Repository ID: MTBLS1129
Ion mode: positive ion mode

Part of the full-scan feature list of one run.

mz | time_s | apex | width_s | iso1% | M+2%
421.226 | 637 | 1.4e4 | 2 | - | -
347.818 | 637 | 1.3e4 | 8 | - | -
472.733 | 637 | 1.3e4 | 2 | 42 | -
575.504 | 637 | 1.3e4 | 3 | - | -
601.517 | 637 | 1.2e4 | 3 | 38 | -
242.913 | 637 | 1.1e4 | 3 | - | -
721.577 | 637 | 1.1e4 | 2 | - | -
605.551 | 637 | 1.1e4 | 3 | 36 | -
800.648 | 637 | 1.1e4 | 1 | - | -
143.980 | 637 | 1.1e4 | 2 | - | -
416.780 | 637 | 1.0e4 | 3 | - | -
716.514 | 637 | 9.7e3 | 2 | - | -
743.528 | 637 | 9.2e3 | 3 | - | -
826.665 | 637 | 9.1e3 | 2 | - | -
625.521 | 637 | 5.9e3 | 3 | - | -
502.497 | 637 | 5.1e3 | 2 | - | -
714.506 | 637 | 4.9e3 | 1 | - | -
773.057 | 637 | 4.4e3 | 2 | - | -
484.728 | 637 | 3.9e3 | 2 | - | -
377.736 | 637 | 3.4e3 | 2 | - | -
335.168 | 637 | 1.2e4 | 2 | - | -
248.900 | 637 | 1.2e4 | 7 | - | -
288.920 | 637 | 1.1e4 | 10 | - | -
299.886 | 637 | 8.7e3 | 3 | - | -
370.249 | 637 | 8.5e3 | 2 | - | -
471.720 | 637 | 6.0e3 | 2 | - | -
485.739 | 637 | 5.7e3 | 2 | - | -
578.517 | 637 | 5.6e3 | 3 | - | -
265.900 | 637 | 5.4e3 | 5 | - | -
472.234 | 637 | 5.3e3 | 2 | - | -
493.234 | 637 | 4.6e3 | 2 | - | -
429.727 | 637 | 4.2e3 | 2 | - | -
202.896 | 637 | 3.4e3 | 3 | - | -
100.957 | 637 | 1.4e4 | 4 | - | -
299.891 | 637 | 8.2e3 | 3 | - | -
173.929 | 637 | 4.4e3 | 14 | - | -
480.723 | 637 | 4.0e3 | 3 | - | -
463.264 | 637 | 3.7e3 | 3 | - | -
479.722 | 637 | 3.2e3 | 2 | - | -
953.427 | 638 | 1.5e4 | 1 | - | -
167.985 | 638 | 8.6e3 | 4 | - | -
279.859 | 638 | 3.4e3 | 3 | - | -
388.256 | 638 | 2.7e3 | 3 | - | -
124.957 | 638 | 1.6e4 | 5 | - | -
126.970 | 638 | 1.1e4 | 3 | - | -
969.411 | 638 | 7.9e3 | 1 | - | -
127.968 | 638 | 6.5e3 | 6 | - | -
129.953 | 638 | 6.2e3 | 41 | - | -
238.943 | 638 | 6.1e3 | 4 | - | -
213.888 | 638 | 4.9e3 | 3 | - | -
277.856 | 638 | 4.6e3 | 3 | - | -
135.991 | 638 | 4.6e3 | 3 | - | -
189.114 | 638 | 4.0e3 | 4 | - | -
217.104 | 638 | 3.5e3 | 2 | - | -
132.903 | 638 | 2.3e3 | 5 | - | -
133.927 | 638 | 1.2e4 | 3 | - | -
163.098 | 638 | 7.7e3 | 8 | - | -
197.918 | 638 | 6.4e3 | 3 | - | -
243.922 | 638 | 5.1e3 | 4 | - | -
108.962 | 638 | 5.1e3 | 5 | - | -
155.974 | 638 | 4.8e3 | 2 | - | -
294.865 | 638 | 3.9e3 | 4 | - | -
280.887 | 638 | 3.8e3 | 6 | - | -
91.010 | 638 | 2.2e3 | 4 | - | -
247.167 | 639 | 1.5e4 | 5 | - | -
68.994 | 639 | 1.2e4 | 8 | - | -
186.955 | 639 | 8.4e3 | 8 | - | -
303.888 | 639 | 7.7e3 | 3 | - | -
99.513 | 639 | 7.5e3 | 7 | - | -
156.985 | 639 | 5.9e3 | 6 | - | -
117.959 | 639 | 4.7e3 | 7 | - | -
90.009 | 639 | 4.7e3 | 3 | - | -
266.935 | 639 | 3.9e3 | 3 | - | -
201.975 | 639 | 3.8e3 | 6 | - | -
101.950 | 639 | 3.7e3 | 3 | - | -
72.938 | 639 | 2.9e3 | 52 | - | -
69.993 | 639 | 2.7e3 | 2 | - | -
199.975 | 639 | 2.5e3 | 3 | - | -
250.893 | 639 | 2.3e3 | 9 | - | -
98.513 | 639 | 9.0e3 | 19 | - | -
149.083 | 639 | 5.0e3 | 2 | - | -
100.511 | 639 | 3.7e3 | 6 | - | -
195.994 | 639 | 2.5e3 | 6 | - | -
125.082 | 639 | 9.7e3 | 7 | - | -
91.505 | 639 | 8.6e3 | 6 | - | -
165.113 | 639 | 7.1e3 | 5 | - | -
149.081 | 639 | 4.8e3 | 6 | - | -
136.463 | 639 | 4.5e3 | 7 | - | -
184.985 | 639 | 3.6e3 | 7 | - | -
245.914 | 639 | 3.5e3 | 4 | - | -
118.066 | 640 | 1.1e4 | 11 | - | -
276.895 | 640 | 1.0e4 | 35 | - | -
61.008 | 640 | 7.9e3 | 9 | - | -
149.957 | 640 | 6.2e3 | 8 | - | -
127.458 | 640 | 3.0e3 | 6 | - | -
293.855 | 640 | 2.7e3 | 6 | - | -
88.509 | 640 | 2.5e3 | 6 | - | -
258.887 | 640 | 1.4e4 | 23 | - | -
392.814 | 640 | 1.0e4 | 8 | - | -
262.915 | 640 | 3.6e3 | 3 | - | -
189.963 | 640 | 3.6e3 | 5 | - | -
227.945 | 640 | 2.2e3 | 8 | - | -
73.532 | 641 | 4.1e3 | 9 | - | -
215.924 | 641 | 3.8e3 | 9 | - | -
123.040 | 641 | 1.4e4 | 14 | - | -
275.888 | 641 | 1.4e4 | 9 | - | -
176.971 | 641 | 6.9e3 | 19 | - | -
239.969 | 641 | 1.2e4 | 5 | - | -
237.907 | 642 | 5.0e3 | 8 | - | -
191.941 | 642 | 4.8e3 | 10 | - | -
262.919 | 642 | 3.0e3 | 5 | - | -
298.040 | 642 | 2.4e3 | 2 | - | -
241.995 | 642 | 2.2e3 | 2 | - | -
272.933 | 642 | 6.5e3 | 14 | - | -
82.014 | 642 | 5.9e3 | 16 | - | -
156.041 | 642 | 5.5e3 | 9 | - | -
229.142 | 642 | 2.4e3 | 6 | - | -
233.965 | 642 | 2.2e3 | 10 | - | -
128.477 | 642 | 2.1e3 | 8 | - | -
325.870 | 642 | 3.8e3 | 11 | - | -
56.966 | 642 | 3.4e3 | 14 | - | -
297.875 | 642 | 7.2e3 | 11 | - | -
244.946 | 642 | 4.8e3 | 12 | - | -
154.005 | 642 | 3.9e3 | 19 | - | -
167.549 | 643 | 4.5e3 | 20 | - | -
372.868 | 643 | 3.3e3 | 10 | 31 | -
272.936 | 643 | 6.4e3 | 3 | - | -
273.955 | 643 | 5.7e3 | 10 | - | -
102.013 | 643 | 3.2e3 | 30 | - | -
338.901 | 643 | 2.5e3 | 14 | - | -
236.939 | 644 | 8.7e3 | 14 | - | -
257.979 | 644 | 3.6e3 | 12 | - | -
168.023 | 644 | 3.4e3 | 17 | - | -
315.879 | 644 | 2.5e3 | 13 | - | -
290.945 | 644 | 2.4e3 | 15 | - | -
216.950 | 645 | 2.2e3 | 5 | - | -
229.139 | 645 | 2.1e3 | 5 | - | -
171.992 | 645 | 1.3e4 | 22 | - | -
226.955 | 645 | 3.1e3 | 12 | - | -
210.939 | 645 | 2.1e3 | 4 | - | -
148.976 | 645 | 5.5e3 | 17 | - | -
215.927 | 647 | 2.4e3 | 6 | - | -
302.925 | 647 | 6.4e3 | 19 | - | -
247.894 | 647 | 6.3e3 | 3 | - | -
363.896 | 648 | 2.4e3 | 18 | - | -
322.871 | 648 | 2.2e3 | 20 | - | -
169.046 | 649 | 2.2e3 | 34 | - | -
115.978 | 649 | 4.1e3 | 41 | - | -
218.974 | 650 | 1.0e4 | 29 | - | -
407.832 | 650 | 2.5e3 | 15 | - | -
252.975 | 650 | 2.2e3 | 3 | - | -
279.092 | 651 | 6.3e3 | 79 | - | -
247.891 | 651 | 4.3e3 | 7 | - | -
90.009 | 651 | 2.4e3 | 8 | - | -
210.936 | 651 | 2.6e3 | 32 | - | -
234.949 | 652 | 5.0e3 | 3 | - | -
157.464 | 653 | 2.6e3 | 27 | - | -
184.540 | 653 | 2.2e3 | 15 | - | -
231.901 | 653 | 2.6e3 | 3 | - | -
199.976 | 653 | 3.3e3 | 22 | - | -
236.942 | 654 | 7.2e3 | 1 | - | -
155.991 | 655 | 4.1e3 | 13 | - | -
175.535 | 655 | 2.9e3 | 33 | - | -
279.910 | 655 | 2.8e3 | 5 | - | -
252.971 | 655 | 2.5e3 | 9 | - | -
231.901 | 656 | 2.7e3 | 2 | - | -
266.882 | 656 | 2.3e3 | 7 | - | -
112.978 | 656 | 8.0e3 | 2 | - | -
336.909 | 656 | 3.7e3 | 28 | - | -
239.969 | 656 | 2.6e3 | 2 | - | -
305.898 | 656 | 3.0e3 | 3 | - | -
318.899 | 657 | 6.9e3 | 27 | - | -
234.949 | 657 | 5.3e3 | 3 | - | -
334.870 | 657 | 5.1e3 | 26 | - | -
259.895 | 657 | 7.6e3 | 28 | - | -
277.870 | 657 | 3.5e3 | 6 | - | -
158.482 | 657 | 2.6e3 | 28 | - | -
307.904 | 657 | 4.6e3 | 61 | - | -
323.878 | 657 | 4.2e3 | 37 | - | -
193.927 | 657 | 2.5e3 | 3 | - | -
195.958 | 658 | 4.1e3 | 12 | - | -
295.880 | 658 | 3.1e3 | 40 | - | -
145.955 | 658 | 4.4e3 | 34 | - | -
261.898 | 658 | 4.3e3 | 7 | - | -
195.962 | 658 | 4.0e3 | 4 | - | -
234.946 | 658 | 5.5e3 | 19 | - | -
246.861 | 658 | 2.8e3 | 6 | - | -
279.910 | 659 | 2.7e3 | 2 | - | -
193.932 | 659 | 2.6e3 | 4 | - | -
194.154 | 660 | 8.7e3 | 27 | - | -
88.022 | 660 | 7.5e3 | 1 | - | -
77.038 | 660 | 6.4e3 | 1 | - | -
368.847 | 660 | 5.6e3 | 3 | - | -
229.139 | 660 | 3.3e3 | 17 | - | -
216.952 | 660 | 2.7e3 | 2 | - | -
317.054 | 660 | 2.7e3 | 2 | - | -
200.995 | 660 | 1.1e4 | 32 | - | -
186.958 | 660 | 3.4e3 | 8 | - | -
247.891 | 661 | 3.6e3 | 17 | - | -
246.861 | 661 | 2.8e3 | 3 | - | -
231.904 | 661 | 2.7e3 | 6 | - | -
142.970 | 661 | 9.4e3 | 3 | - | -
236.939 | 661 | 6.6e3 | 28 | - | -
166.470 | 661 | 4.0e3 | 31 | - | -
279.913 | 661 | 2.8e3 | 2 | - | -
202.997 | 661 | 2.7e3 | 22 | - | -
190.966 | 662 | 2.1e3 | 12 | - | -
288.920 | 662 | 2.2e3 | 11 | - | -
142.972 | 663 | 9.8e3 | 5 | - | -
236.942 | 663 | 6.4e3 | 3 | - | -
279.910 | 663 | 3.2e3 | 2 | - | -
355.039 | 663 | 3.1e3 | 10 | - | -
111.969 | 664 | 8.6e3 | 22 | - | -
260.925 | 664 | 4.3e3 | 14 | - | -
273.951 | 664 | 8.0e3 | 5 | - | -
266.878 | 664 | 2.1e3 | 2 | - | -
155.977 | 665 | 4.4e3 | 4 | - | -
195.959 | 665 | 4.5e3 | 33 | - | -
261.898 | 665 | 3.8e3 | 19 | - | -
277.870 | 665 | 3.3e3 | 4 | - | -
70.014 | 665 | 2.2e3 | 6 | - | -
305.901 | 666 | 4.0e3 | 27 | - | -
297.868 | 666 | 2.4e3 | 10 | - | -
203.034 | 667 | 2.5e3 | 3 | - | -
266.882 | 667 | 2.4e3 | 16 | - | -
142.082 | 668 | 5.2e3 | 23 | - | -
216.089 | 668 | 2.5e3 | 5 | - | -
355.041 | 669 | 3.8e3 | 13 | - | -
231.904 | 669 | 2.7e3 | 12 | - | -
347.815 | 669 | 2.2e3 | 6 | - | -
169.976 | 670 | 1.1e4 | 16 | - | -
191.939 | 670 | 4.1e3 | 13 | - | -
102.013 | 670 | 2.2e3 | 26 | - | -
272.933 | 670 | 2.7e3 | 4 | - | -
297.868 | 670 | 2.3e3 | 4 | - | -
277.870 | 671 | 3.2e3 | 2 | - | -
219.899 | 671 | 4.0e3 | 2 | - | -
220.169 | 671 | 2.6e3 | 3 | - | -
272.929 | 672 | 2.8e3 | 3 | - | -
279.910 | 673 | 3.4e3 | 4 | - | -
347.821 | 673 | 2.4e3 | 4 | - | -
257.979 | 673 | 2.5e3 | 5 | - | -
247.894 | 674 | 3.1e3 | 3 | - | -
155.975 | 675 | 3.5e3 | 6 | - | -
257.975 | 675 | 2.3e3 | 11 | - | -
248.900 | 676 | 3.6e3 | 31 | - | -
142.975 | 676 | 9.0e3 | 3 | - | -
355.041 | 676 | 3.6e3 | 12 | - | -
220.163 | 676 | 2.6e3 | 2 | - | -
239.969 | 677 | 2.1e3 | 5 | - | -
266.878 | 677 | 2.3e3 | 2 | - | -
273.951 | 677 | 1.0e4 | 10 | - | -
260.925 | 677 | 3.5e3 | 3 | - | -
216.089 | 677 | 2.5e3 | 4 | - | -
261.895 | 678 | 3.8e3 | 6 | - | -
279.907 | 678 | 3.3e3 | 12 | - | -
273.955 | 679 | 9.2e3 | 5 | 19 | -
145.002 | 679 | 2.1e3 | 7 | - | -
234.946 | 679 | 3.1e3 | 7 | - | -
272.933 | 679 | 2.8e3 | 8 | - | -
318.901 | 679 | 2.5e3 | 6 | - | -
276.895 | 680 | 3.7e3 | 8 | - | -
259.892 | 681 | 3.1e3 | 5 | - | -
239.966 | 681 | 2.3e3 | 3 | - | -
261.898 | 682 | 3.5e3 | 6 | - | -
247.891 | 682 | 3.0e3 | 14 | - | -
336.908 | 682 | 2.2e3 | 17 | - | -
218.977 | 682 | 4.3e3 | 4 | - | -
279.910 | 683 | 3.5e3 | 6 | - | -
273.951 | 684 | 1.1e4 | 9 | - | -
259.895 | 684 | 2.5e3 | 7 | - | -
257.975 | 684 | 3.4e3 | 9 | - | -
146.977 | 685 | 2.8e3 | 3 | - | -
266.882 | 685 | 2.4e3 | 5 | - | -
169.046 | 686 | 2.2e3 | 7 | - | -
272.933 | 687 | 3.3e3 | 6 | - | -
260.925 | 687 | 3.1e3 | 8 | - | -
276.899 | 688 | 2.6e3 | 2 | - | -
241.976 | 688 | 2.3e3 | 4 | - | -
279.910 | 688 | 3.4e3 | 6 | - | -
220.169 | 689 | 3.0e3 | 5 | - | -
357.074 | 690 | 2.2e3 | 6 | - | -
77.039 | 690 | 1.4e4 | 2 | - | -
198.941 | 690 | 1.2e4 | 2 | - | -
88.023 | 690 | 1.1e4 | 1 | - | -
100.112 | 690 | 7.7e3 | 2 | - | -
86.957 | 690 | 7.1e3 | 2 | - | -
231.908 | 690 | 6.2e3 | 12 | - | -
280.099 | 690 | 5.8e3 | 2 | - | -
192.942 | 690 | 4.1e3 | 3 | - | -
252.046 | 690 | 3.5e3 | 2 | - | -
271.916 | 690 | 9.6e3 | 14 | - | -
357.080 | 690 | 2.4e3 | 10 | - | -
195.963 | 691 | 4.0e3 | 4 | - | -
273.951 | 691 | 1.0e4 | 2 | - | -
276.895 | 691 | 2.5e3 | 5 | - | -
236.942 | 691 | 5.6e3 | 7 | - | -
112.956 | 692 | 3.4e3 | 15 | - | -
218.974 | 693 | 4.1e3 | 5 | - | -
318.896 | 693 | 2.1e3 | 6 | - | -
273.955 | 693 | 9.5e3 | 2 | - | -
266.882 | 694 | 2.1e3 | 5 | - | -
220.166 | 694 | 3.1e3 | 3 | - | -
229.139 | 694 | 2.1e3 | 21 | - | -
216.089 | 694 | 2.8e3 | 4 | - | -
126.990 | 695 | 3.2e3 | 19 | - | -
130.015 | 695 | 2.8e3 | 14 | - | -
220.169 | 695 | 3.3e3 | 5 | 16 | -
279.907 | 696 | 3.6e3 | 3 | - | -
218.977 | 696 | 3.8e3 | 3 | - | -
195.958 | 696 | 3.8e3 | 1 | - | -
236.939 | 697 | 5.5e3 | 8 | - | -
257.975 | 697 | 4.0e3 | 11 | - | -
219.896 | 697 | 3.5e3 | 7 | - | -
167.549 | 697 | 3.3e3 | 28 | - | -
272.933 | 697 | 3.3e3 | 7 | - | -
247.891 | 698 | 2.6e3 | 14 | - | -
220.166 | 698 | 3.2e3 | 3 | - | -
145.001 | 699 | 2.7e3 | 17 | - | -
266.882 | 699 | 2.5e3 | 2 | - | -
274.965 | 699 | 2.1e3 | 4 | - | -
241.976 | 700 | 2.5e3 | 2 | - | -
255.010 | 700 | 2.2e3 | 3 | - | -
273.951 | 700 | 1.0e4 | 4 | - | -
231.907 | 700 | 3.2e3 | 3 | - | -
216.089 | 700 | 2.4e3 | 3 | - | -
219.896 | 701 | 3.2e3 | 17 | - | -
218.974 | 702 | 3.7e3 | 6 | - | -
279.907 | 702 | 3.1e3 | 7 | - | -
257.975 | 702 | 3.8e3 | 3 | - | -
220.169 | 702 | 3.5e3 | 3 | - | -
231.910 | 703 | 3.1e3 | 2 | - | -
257.979 | 705 | 3.9e3 | 7 | - | -
218.977 | 705 | 3.4e3 | 3 | - | -
279.096 | 705 | 3.9e3 | 3 | 22 | -
220.166 | 705 | 3.2e3 | 2 | 23 | -
307.908 | 705 | 3.0e3 | 3 | - | -
266.882 | 705 | 2.1e3 | 4 | - | -
257.975 | 706 | 3.9e3 | 2 | - | -
112.978 | 706 | 2.7e3 | 3 | - | -
274.965 | 706 | 2.2e3 | 4 | - | -
231.907 | 707 | 3.1e3 | 3 | - | -
271.916 | 707 | 5.8e3 | 11 | - | -
239.969 | 707 | 2.5e3 | 8 | - | -
357.076 | 708 | 2.5e3 | 16 | 29 | -
307.904 | 709 | 2.9e3 | 5 | - | -
236.939 | 709 | 4.8e3 | 4 | - | -
257.975 | 709 | 4.2e3 | 2 | - | -
247.891 | 709 | 2.1e3 | 3 | - | -
216.083 | 710 | 2.6e3 | 3 | - | -
220.166 | 711 | 3.1e3 | 3 | - | -
165.046 | 712 | 5.0e3 | 73 | - | -
255.006 | 712 | 2.4e3 | 3 | - | -
274.965 | 713 | 2.4e3 | 4 | - | -
266.882 | 713 | 2.3e3 | 7 | - | -
272.933 | 713 | 4.1e3 | 19 | - | -
216.089 | 713 | 2.6e3 | 6 | - | -
257.979 | 714 | 4.4e3 | 6 | - | -
220.169 | 714 | 3.1e3 | 2 | - | -
307.909 | 714 | 2.5e3 | 2 | - | -
257.975 | 715 | 4.4e3 | 7 | - | -
218.977 | 716 | 3.3e3 | 5 | - | -
255.945 | 716 | 6.5e3 | 3 | - | -
279.096 | 716 | 3.9e3 | 2 | - | -
241.976 | 717 | 2.8e3 | 2 | - | -
